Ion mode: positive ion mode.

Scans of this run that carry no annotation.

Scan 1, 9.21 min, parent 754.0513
115.1114: 161, 173.1527: 307, 214.1552: 127, 231.1900: 104, 243.1765: 116, 272.1979: 160, 301.2164: 182, 388.2797: 96, 603.4012: 82, 669.4655: 97, 727.5095: 280, 728.0101: 164, 728.5136: 117, 737.5134: 82, 754.0533: 999

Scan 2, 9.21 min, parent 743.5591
81.0290: 339, 101.0952: 172, 115.1110: 803, 117.0890: 400, 173.1537: 999, 174.1569: 115, 175.1315: 120, 185.1340: 502, 214.1547: 923, 231.1949: 331, 233.1746: 143, 243.1762: 813, 272.1971: 602, 272.7005: 153, 289.2375: 199, 301.2195: 243, 301.7217: 118, 311.2183: 140, 369.2591: 118, 371.2393: 139, 429.2816: 171, 487.3214: 128

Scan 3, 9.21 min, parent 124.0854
83.0582: 14, 97.0611: 14, 124.0858: 999

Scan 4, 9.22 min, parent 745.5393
81.0289: 299, 101.0945: 103, 115.1108: 578, 116.1140: 62, 117.0898: 227, 173.1532: 798, 174.1573: 91, 175.1319: 129, 185.1341: 519, 214.1553: 999, 231.1959: 239, 233.1759: 150, 243.1766: 581, 272.1975: 379, 272.6994: 124, 289.2372: 66, 301.2177: 255, 301.7177: 96, 330.2407: 105, 347.2790: 70, 429.2818: 89, 487.3228: 58

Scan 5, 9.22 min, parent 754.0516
81.0300: 93, 101.0940: 106, 115.1096: 195, 117.0883: 54, 173.1546: 159, 185.1348: 89, 214.1547: 162, 231.1927: 129, 233.1753: 63, 243.1742: 135, 272.1973: 116, 272.6959: 64, 289.2350: 56, 330.2401: 60, 485.3450: 81, 487.3233: 57, 679.4579: 77, 728.0172: 65, 751.5684: 60, 754.0513: 999

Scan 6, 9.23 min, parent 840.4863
727.5139: 11, 755.5308: 10, 756.5294: 999, 757.0302: 903, 757.5322: 420, 758.0335: 147, 758.5324: 34, 759.0264: 19, 836.9823: 12, 837.4858: 11

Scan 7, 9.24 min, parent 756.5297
173.1523: 6, 214.1558: 7, 243.1761: 7, 272.1996: 6, 754.0517: 60, 754.5536: 51, 756.5300: 999

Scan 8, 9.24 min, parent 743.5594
81.0289: 333, 101.0945: 104, 115.1106: 627, 117.0897: 269, 173.1537: 847, 174.1572: 93, 175.1336: 115, 185.1343: 485, 214.1555: 999, 231.1958: 292, 233.1750: 131, 243.1763: 620, 272.1975: 418, 272.6973: 101, 289.2365: 89, 301.2173: 247, 311.2197: 85, 330.2388: 125, 369.2634: 82, 371.2405: 93, 427.3027: 87, 429.2806: 140

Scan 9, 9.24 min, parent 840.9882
756.0210: 14, 756.5301: 999, 757.0309: 739, 757.5319: 390, 757.6119: 10, 758.0336: 139, 758.5331: 45, 759.0322: 12

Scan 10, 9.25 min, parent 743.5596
81.0288: 281, 101.0941: 111, 115.1107: 642, 117.0898: 263, 173.1529: 880, 174.1566: 79, 175.1328: 97, 185.1343: 523, 214.1551: 999, 231.1959: 259, 233.1738: 181, 243.1760: 684, 272.1977: 398, 272.6985: 125, 289.2374: 85, 301.2186: 232, 330.2384: 115, 369.2609: 100, 371.2407: 101, 387.2697: 83, 429.2826: 137, 543.3901: 84

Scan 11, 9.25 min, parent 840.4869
756.0305: 12, 756.5305: 999, 757.0316: 911, 757.5328: 397, 758.0341: 164, 758.5331: 47, 759.0364: 11

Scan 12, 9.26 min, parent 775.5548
81.0286: 206, 101.0961: 148, 115.1109: 617, 117.0901: 236, 173.1523: 999, 175.1319: 238, 185.1347: 547, 214.1530: 526, 231.1983: 237, 233.1748: 254, 243.1779: 381, 272.1974: 285, 272.7014: 195, 301.2202: 283, 301.7160: 141, 330.2396: 200, 330.7383: 140, 562.4062: 92, 601.4210: 97, 745.5340: 119, 746.0513: 88, 773.6045: 94

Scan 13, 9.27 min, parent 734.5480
87.0419: 37, 99.0787: 89, 101.0946: 144, 115.0742: 141, 115.1104: 831, 116.1147: 57, 117.0898: 999, 118.0932: 83, 157.1208: 40, 159.1379: 49, 173.1533: 755, 174.1533: 130, 175.1325: 668, 176.1352: 87, 203.1637: 48, 231.1950: 136, 232.1906: 43, 233.1747: 458, 234.1782: 59, 291.2162: 172, 349.2585: 106, 407.3004: 53

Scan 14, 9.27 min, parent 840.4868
756.5297: 999, 757.0319: 840, 757.5319: 440, 758.0333: 160, 758.5391: 44, 759.0363: 13

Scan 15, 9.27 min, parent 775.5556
81.0286: 91, 101.0961: 121, 115.1092: 573, 117.0898: 197, 173.1530: 999, 174.1571: 65, 175.1329: 99, 185.1339: 123, 214.1566: 614, 231.1947: 318, 232.1960: 58, 233.1750: 98, 243.1760: 392, 272.1968: 305, 272.7018: 130, 289.2376: 76, 301.2190: 167, 301.7237: 91, 330.2429: 90, 359.2573: 66, 388.2804: 59, 427.3025: 58

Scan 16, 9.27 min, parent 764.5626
101.0958: 207, 115.1106: 941, 117.0902: 624, 159.1300: 77, 173.1549: 999, 174.1445: 142, 175.1322: 900, 203.1605: 167, 231.1943: 326, 233.1732: 572, 273.2017: 81, 291.2140: 178, 292.2189: 87, 349.2552: 167, 407.3003: 193, 465.3380: 100, 523.3926: 140, 524.4044: 85, 554.3910: 78, 697.5236: 75, 762.5208: 161, 763.0024: 109

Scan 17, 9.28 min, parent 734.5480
99.0791: 71, 101.0944: 114, 115.0742: 104, 115.1104: 749, 116.1138: 59, 117.0897: 999, 118.0931: 60, 159.1370: 46, 173.1533: 797, 174.1521: 92, 175.1325: 677, 176.1362: 76, 203.1644: 62, 231.1956: 149, 232.1874: 51, 233.1742: 371, 234.1784: 71, 291.2163: 171, 292.2195: 45, 349.2579: 92, 407.2997: 67, 465.3439: 43

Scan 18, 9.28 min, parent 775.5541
81.0283: 95, 101.0925: 65, 115.1101: 832, 117.0909: 157, 159.1398: 63, 173.1527: 999, 174.1567: 150, 185.1355: 196, 214.1551: 500, 231.1951: 255, 233.1757: 137, 243.1760: 606, 272.1949: 292, 272.6991: 160, 301.2194: 172, 301.7207: 87, 330.2379: 196, 347.2823: 63, 359.2546: 65, 429.2761: 69, 745.5403: 69, 746.0494: 95

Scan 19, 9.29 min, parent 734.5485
99.0786: 74, 101.0946: 136, 115.0744: 114, 115.1104: 755, 116.1143: 61, 117.0899: 999, 118.0930: 71, 159.1376: 41, 173.1536: 877, 174.1536: 107, 175.1326: 749, 176.1352: 65, 203.1643: 66, 231.1951: 168, 232.1900: 48, 233.1749: 438, 234.1785: 64, 291.2169: 202, 292.2181: 33, 349.2571: 102, 407.3004: 78, 465.3411: 51

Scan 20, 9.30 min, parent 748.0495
81.0290: 293, 101.0945: 102, 115.1105: 531, 117.0895: 195, 173.1535: 712, 174.1570: 88, 175.1325: 71, 185.1341: 550, 214.1552: 999, 231.1955: 237, 233.1745: 125, 243.1763: 644, 272.1971: 408, 272.6992: 117, 289.2372: 70, 301.2183: 197, 301.7200: 71, 330.2384: 93, 369.2599: 80, 371.2402: 89, 429.2811: 107, 543.3869: 64

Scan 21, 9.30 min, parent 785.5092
87.0490: 26, 101.0672: 55, 111.0624: 19, 115.1107: 30, 173.1548: 54, 231.1901: 27, 233.1777: 24, 277.7264: 19, 526.3827: 21, 554.3679: 19, 619.8652: 20, 756.3875: 23, 756.5300: 999, 757.0319: 734, 757.3074: 19, 757.5317: 328, 757.8095: 23, 758.0410: 102, 758.5303: 49, 782.6020: 24, 783.6047: 48, 785.5117: 344

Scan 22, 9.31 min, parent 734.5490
99.0790: 73, 101.0945: 126, 115.0743: 107, 115.1106: 764, 116.1144: 62, 117.0899: 999, 118.0931: 75, 157.1219: 38, 159.1381: 49, 173.1533: 898, 174.1530: 123, 175.1326: 757, 176.1364: 73, 203.1637: 65, 231.1958: 177, 232.1878: 42, 233.1750: 493, 234.1783: 64, 291.2171: 207, 349.2596: 103, 407.3004: 76, 465.3412: 46

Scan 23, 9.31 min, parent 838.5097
756.5292: 999, 757.0319: 831, 757.5333: 355, 758.0349: 105, 758.5404: 29

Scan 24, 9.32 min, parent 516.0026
81.0293: 138, 115.1093: 122, 173.1526: 160, 175.1306: 67, 185.1345: 113, 189.0071: 69, 193.1163: 68, 203.0927: 52, 214.1553: 137, 231.1257: 58, 233.1141: 68, 238.0119: 49, 247.0491: 65, 251.0611: 47, 347.2839: 57, 505.3248: 64, 512.3470: 64, 512.6904: 228, 513.0219: 240, 513.2959: 91, 513.3336: 80, 515.9999: 999

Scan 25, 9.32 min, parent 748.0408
81.0288: 293, 101.0943: 92, 115.1105: 552, 117.0900: 204, 173.1534: 787, 174.1563: 78, 185.1342: 473, 214.1553: 999, 231.1956: 236, 233.1747: 120, 243.1764: 603, 272.1974: 390, 272.6986: 139, 289.2376: 83, 301.2182: 203, 330.2387: 100, 369.2604: 89, 371.2401: 105, 429.2822: 134, 485.3441: 80, 487.3245: 77, 543.3864: 75

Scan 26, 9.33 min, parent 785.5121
87.0553: 43, 101.0703: 23, 115.0758: 21, 115.1085: 33, 173.1473: 39, 214.1531: 21, 231.1972: 25, 243.1734: 27, 335.8954: 28, 621.6630: 20, 726.1497: 19, 755.3500: 21, 756.5295: 999, 756.6296: 30, 757.0318: 794, 757.4124: 21, 757.5338: 278, 758.0356: 108, 758.5439: 41, 782.5930: 22, 783.0762: 37, 783.5984: 23

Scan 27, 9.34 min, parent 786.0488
87.0537: 43, 115.1097: 58, 116.1150: 27, 117.0896: 34, 173.1461: 48, 175.1306: 40, 243.1747: 47, 359.2593: 27, 726.1459: 26, 756.5308: 999, 757.0317: 863, 757.5292: 369, 758.0347: 134, 758.5402: 65, 759.0084: 26, 782.5823: 51, 782.6422: 27, 783.0636: 93, 783.5807: 88, 784.0812: 69, 784.5422: 43, 786.0472: 789

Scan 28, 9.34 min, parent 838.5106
756.5295: 999, 757.0310: 885, 757.5314: 380, 758.0334: 114, 758.5324: 27, 835.4704: 13, 835.9741: 11

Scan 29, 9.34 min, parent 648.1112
101.0941: 114, 117.0919: 325, 173.1516: 194, 174.1447: 86, 175.1362: 336, 215.1542: 153, 222.1543: 89, 233.1754: 322, 234.1299: 100, 234.1765: 92, 256.1523: 92, 273.1841: 103, 300.7235: 100, 309.2230: 103, 331.2035: 161, 369.7506: 111, 409.3514: 92, 410.3581: 92, 583.8887: 86, 643.9022: 105, 645.5453: 92, 648.1118: 999

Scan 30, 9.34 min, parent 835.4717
756.5301: 999, 757.0317: 711, 757.5338: 267, 758.0377: 56, 835.4716: 12

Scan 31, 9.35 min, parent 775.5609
81.0286: 145, 101.0957: 133, 115.1099: 593, 117.0898: 277, 173.1526: 999, 174.1559: 184, 175.1336: 112, 185.1342: 232, 214.1552: 562, 231.1963: 335, 233.1717: 148, 243.1759: 596, 272.1960: 352, 272.6992: 227, 289.2378: 78, 301.2167: 231, 301.7140: 93, 330.2393: 147, 330.7403: 65, 347.2769: 76, 359.2540: 104, 485.3469: 66

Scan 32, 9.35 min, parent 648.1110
111.0546: 50, 115.0661: 50, 115.1112: 119, 117.0961: 70, 121.0867: 66, 133.0713: 63, 154.0926: 91, 166.1266: 42, 175.0680: 49, 175.1375: 53, 235.1632: 99, 243.1552: 44, 297.1319: 53, 408.2205: 41, 409.3557: 99, 468.3110: 44, 479.3273: 47, 621.4160: 50, 644.9328: 42, 645.4849: 69, 645.6895: 56, 648.1069: 999

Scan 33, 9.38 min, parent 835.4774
175.1317: 13, 707.4970: 10, 719.4919: 11, 748.5289: 18, 754.0664: 11, 756.3978: 10, 756.5294: 999, 757.0287: 739, 757.5333: 263, 758.0291: 57, 785.0316: 13, 835.4739: 17

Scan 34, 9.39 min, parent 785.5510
115.1108: 6, 117.0890: 6, 173.1530: 11, 214.1573: 5, 243.1759: 8, 272.2005: 6, 756.5302: 17, 757.0305: 24, 757.5267: 7, 783.0750: 55, 783.5770: 70, 785.5510: 999

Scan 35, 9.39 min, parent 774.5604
81.0290: 191, 101.0940: 220, 115.1108: 819, 117.0899: 195, 173.1531: 999, 174.1559: 165, 185.1335: 398, 214.1547: 818, 231.1965: 343, 233.1760: 182, 243.1759: 566, 272.1959: 345, 272.6987: 150, 301.2215: 210, 330.2385: 139, 371.2392: 110, 387.2740: 96, 429.2838: 129, 543.3907: 120, 770.5276: 103, 771.0320: 154, 771.5316: 108

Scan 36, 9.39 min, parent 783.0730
81.0286: 68, 101.0932: 102, 115.1102: 351, 117.0920: 74, 173.1528: 255, 214.1547: 265, 231.1930: 101, 243.1792: 224, 272.2004: 173, 301.2183: 175, 330.2422: 95, 621.4109: 76, 677.4703: 65, 756.5235: 340, 757.0385: 251, 757.5338: 102, 783.0722: 999

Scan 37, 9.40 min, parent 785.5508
115.1105: 7, 173.1523: 11, 214.1564: 10, 243.1796: 5, 272.1985: 6, 301.2194: 6, 756.5377: 7, 783.0746: 50, 783.5745: 53, 785.5514: 999

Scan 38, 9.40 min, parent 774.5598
81.0286: 278, 101.0953: 131, 115.1105: 731, 117.0904: 230, 173.1530: 924, 174.1571: 107, 175.1317: 156, 185.1341: 542, 214.1553: 999, 231.1962: 337, 233.1755: 176, 243.1758: 882, 244.1791: 96, 272.1965: 599, 272.6994: 194, 301.2173: 341, 301.7193: 148, 330.2393: 197, 369.2603: 95, 429.2809: 131, 659.4727: 93, 771.5295: 115

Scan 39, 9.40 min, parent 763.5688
99.0783: 143, 101.0939: 128, 115.0744: 112, 115.1105: 727, 116.1101: 76, 117.0896: 954, 118.0924: 60, 157.1253: 67, 159.1400: 83, 173.1162: 63, 173.1533: 999, 174.1549: 105, 175.1321: 978, 176.1370: 120, 203.1633: 79, 231.1947: 180, 232.1873: 74, 233.1755: 478, 234.1812: 56, 291.2168: 166, 349.2596: 126, 407.3008: 87

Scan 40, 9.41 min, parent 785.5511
115.1099: 6, 173.1529: 10, 214.1553: 7, 243.1781: 7, 783.0729: 58, 783.5740: 59, 785.5507: 999

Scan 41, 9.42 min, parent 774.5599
81.0287: 271, 101.0939: 180, 115.1101: 626, 117.0901: 240, 173.1532: 877, 175.1327: 117, 185.1340: 415, 214.1550: 999, 231.1947: 315, 233.1738: 149, 243.1761: 735, 272.1967: 490, 272.6997: 190, 289.2354: 98, 301.2188: 271, 301.7193: 94, 330.2361: 119, 371.2400: 139, 429.2825: 118, 485.3406: 94, 487.3228: 93, 771.0289: 98

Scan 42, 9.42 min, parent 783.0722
115.1108: 168, 173.1548: 155, 175.1315: 43, 214.1556: 97, 231.1928: 74, 243.1768: 76, 272.1944: 118, 301.2174: 82, 301.7178: 75, 369.2591: 41, 371.2413: 40, 429.2781: 78, 487.3198: 47, 756.5281: 75, 774.5593: 54, 775.0587: 49, 775.5609: 52, 780.5894: 47, 783.0718: 999

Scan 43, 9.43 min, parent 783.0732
115.1104: 92, 173.1526: 237, 214.1567: 128, 231.1959: 88, 243.1722: 62, 272.1953: 118, 272.6996: 56, 301.2171: 101, 301.7240: 44, 330.2407: 47, 359.2646: 60, 429.2849: 43, 601.4340: 43, 603.4144: 45, 699.4839: 53, 737.5009: 49, 774.5575: 41, 775.0760: 50, 775.5690: 50, 783.0726: 999

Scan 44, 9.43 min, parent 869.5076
784.5433: 15, 785.0368: 19, 785.5516: 999, 786.0524: 928, 786.5546: 535, 787.0552: 186, 787.5549: 41, 788.0638: 12

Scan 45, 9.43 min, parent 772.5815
81.0287: 285, 115.1107: 846, 117.0892: 276, 173.1533: 963, 174.1558: 124, 175.1328: 116, 185.1340: 384, 214.1553: 999, 231.1956: 244, 233.1749: 162, 243.1761: 749, 272.1970: 482, 272.6962: 119, 289.2368: 122, 301.2183: 244, 301.7217: 112, 311.2185: 125, 330.2383: 146, 369.2610: 140, 371.2398: 144, 429.2823: 170, 543.3863: 121

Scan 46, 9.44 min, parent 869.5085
785.0549: 13, 785.5507: 999, 786.0518: 889, 786.5547: 470, 787.0546: 178, 787.5592: 49, 788.0540: 15, 865.5013: 17, 865.9878: 12

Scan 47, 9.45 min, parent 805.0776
81.0285: 214, 99.0786: 104, 101.0934: 129, 115.1108: 999, 117.0904: 159, 159.1387: 111, 173.1531: 987, 174.1595: 104, 185.1330: 248, 214.1557: 602, 231.1981: 319, 232.1981: 83, 233.1756: 167, 243.1747: 621, 244.1744: 101, 272.1972: 590, 272.7015: 199, 301.2167: 401, 330.2440: 105, 775.0598: 88, 775.5662: 81, 803.5470: 81

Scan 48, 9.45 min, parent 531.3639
107.0441: 24, 115.1041: 23, 173.1481: 53, 174.1033: 29, 186.1172: 23, 190.0036: 23, 192.0800: 20, 213.0310: 27, 217.0341: 21, 231.0530: 30, 249.0603: 54, 262.1393: 21, 291.1648: 23, 367.1372: 24, 368.2013: 24, 386.2227: 21, 407.1644: 21, 407.2093: 25, 414.7481: 20, 463.2205: 21, 491.6862: 28, 531.3629: 999

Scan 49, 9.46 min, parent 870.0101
785.5510: 999, 786.0526: 807, 786.5547: 393, 787.0547: 161, 787.5574: 47, 788.0574: 11

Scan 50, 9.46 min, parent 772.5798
81.0291: 274, 101.0946: 121, 115.1107: 614, 117.0896: 268, 173.1535: 854, 174.1563: 84, 175.1320: 100, 185.1337: 473, 214.1551: 999, 231.1959: 254, 233.1744: 154, 243.1769: 617, 272.1973: 415, 272.6985: 106, 289.2372: 89, 301.2178: 270, 301.7205: 80, 330.2398: 122, 369.2610: 89, 371.2403: 95, 429.2816: 141, 543.3854: 70

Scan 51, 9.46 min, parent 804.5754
101.0976: 172, 115.1110: 527, 117.0890: 136, 173.1539: 999, 185.1336: 235, 214.1536: 494, 215.1649: 127, 231.1965: 368, 233.1706: 145, 243.1759: 630, 272.1958: 462, 272.6981: 115, 289.2389: 115, 301.2158: 311, 301.7166: 135, 330.2359: 309, 359.2618: 138, 369.2616: 138, 387.2782: 115, 429.2789: 121, 543.3847: 131, 775.0462: 127

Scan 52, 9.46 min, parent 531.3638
81.0284: 44, 132.9715: 28, 163.0057: 22, 176.9925: 23, 180.1047: 21, 189.0084: 38, 194.1136: 29, 202.0977: 26, 209.0322: 43, 217.1006: 32, 231.1188: 53, 232.1141: 21, 247.0429: 23, 249.0438: 36, 251.0746: 37, 291.1526: 27, 348.2165: 24, 447.2948: 32, 505.3403: 28, 512.6172: 31, 527.4998: 23, 531.3633: 999

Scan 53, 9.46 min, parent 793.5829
115.1110: 751, 117.0892: 620, 173.1530: 999, 175.1337: 904, 203.1642: 248, 231.1980: 206, 233.1792: 403, 261.2084: 182, 291.2177: 208, 349.2536: 128, 350.2693: 148, 407.2974: 193, 465.3440: 137, 697.5028: 137, 789.5267: 122, 789.8661: 157, 790.1937: 199, 790.5785: 428, 791.0896: 264, 791.5256: 248, 791.5603: 166, 792.0398: 221

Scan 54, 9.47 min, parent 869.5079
785.5512: 999, 786.0530: 923, 786.5543: 477, 787.0557: 172, 787.5591: 46

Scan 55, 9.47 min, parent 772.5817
81.0292: 277, 101.0943: 106, 115.1106: 688, 117.0901: 237, 173.1534: 856, 174.1571: 102, 175.1326: 96, 185.1341: 410, 214.1555: 999, 231.1959: 278, 233.1747: 120, 243.1762: 683, 272.1968: 483, 272.6997: 120, 289.2363: 110, 301.2180: 258, 301.7197: 83, 330.2394: 110, 369.2632: 90, 371.2398: 116, 429.2827: 143, 543.3868: 87

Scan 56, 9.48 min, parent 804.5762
81.0281: 236, 101.0954: 93, 115.1099: 804, 117.0892: 240, 173.1533: 999, 174.1574: 207, 175.1323: 89, 185.1367: 219, 214.1552: 784, 231.1957: 370, 233.1758: 191, 243.1757: 666, 255.1532: 94, 272.1984: 550, 272.7000: 195, 289.2388: 92, 301.2157: 340, 301.7220: 134, 330.2400: 176, 371.2397: 93, 737.4967: 115, 774.5588: 148

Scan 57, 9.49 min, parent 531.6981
81.0290: 42, 101.0955: 29, 115.0751: 29, 115.1085: 17, 117.0931: 29, 173.1561: 27, 175.0657: 25, 175.1336: 29, 185.1305: 25, 193.0116: 33, 193.1146: 33, 202.1087: 42, 231.1262: 41, 232.1233: 24, 261.1524: 26, 292.0271: 19, 305.1292: 18, 307.1016: 26, 492.3079: 19, 528.5859: 17, 529.4047: 19, 531.6961: 999

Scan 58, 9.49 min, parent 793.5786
101.0936: 192, 115.1110: 700, 117.0895: 999, 173.1253: 140, 173.1526: 520, 174.1468: 121, 175.1317: 824, 231.1958: 284, 232.1841: 203, 233.1742: 523, 234.1770: 134, 289.2328: 140, 290.2234: 129, 291.2164: 479, 349.2596: 246, 407.3010: 165, 789.5372: 127, 790.5750: 211, 791.0656: 258, 791.5258: 160, 792.0190: 183, 792.0565: 142

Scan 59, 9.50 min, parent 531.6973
81.0303: 60, 133.1029: 24, 143.0499: 24, 173.1532: 57, 185.1345: 23, 189.0110: 46, 191.0184: 36, 196.8664: 28, 203.1018: 38, 232.1215: 50, 233.1107: 38, 247.0483: 45, 248.0538: 25, 249.0424: 61, 261.1381: 38, 262.1314: 40, 289.0995: 26, 307.1028: 27, 397.7178: 24, 447.3196: 36, 526.4285: 33, 531.6983: 999

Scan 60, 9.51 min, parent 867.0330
785.5518: 999, 786.0535: 871, 786.5547: 396, 787.0560: 112, 787.5569: 21, 788.0565: 10, 864.4925: 10, 864.9899: 14, 865.4954: 13

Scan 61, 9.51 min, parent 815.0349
101.0696: 33, 115.1103: 20, 117.0919: 26, 173.1540: 25, 243.1749: 22, 255.1693: 18, 359.1716: 15, 506.2086: 17, 619.8923: 16, 727.5154: 28, 728.4742: 25, 728.5148: 40, 756.5315: 17, 785.5515: 999, 785.7504: 18, 786.0532: 915, 786.5570: 377, 787.0613: 180, 787.5497: 75, 812.0938: 41, 812.6269: 20, 815.0319: 258

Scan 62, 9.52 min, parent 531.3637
81.0306: 49, 101.0935: 25, 115.1092: 32, 117.0882: 30, 173.1515: 51, 174.0690: 27, 174.0960: 22, 175.0629: 19, 191.0282: 32, 193.7835: 26, 202.1064: 26, 207.0207: 21, 214.1535: 23, 231.1189: 21, 247.0486: 25, 290.1544: 26, 291.0850: 21, 429.2782: 24, 486.3579: 22, 526.5062: 22, 529.3557: 23, 531.3645: 999

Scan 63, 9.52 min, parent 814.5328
87.0465: 27, 117.0887: 24, 173.1578: 60, 204.1589: 18, 226.0996: 18, 229.1512: 23, 495.9968: 18, 621.4313: 20, 727.5094: 48, 747.9590: 19, 760.1725: 24, 783.1689: 19, 785.5506: 999, 786.0555: 768, 786.5529: 399, 787.0593: 178, 787.5463: 39, 811.5372: 31, 811.6308: 29, 812.0870: 39, 812.6071: 41, 814.5385: 360
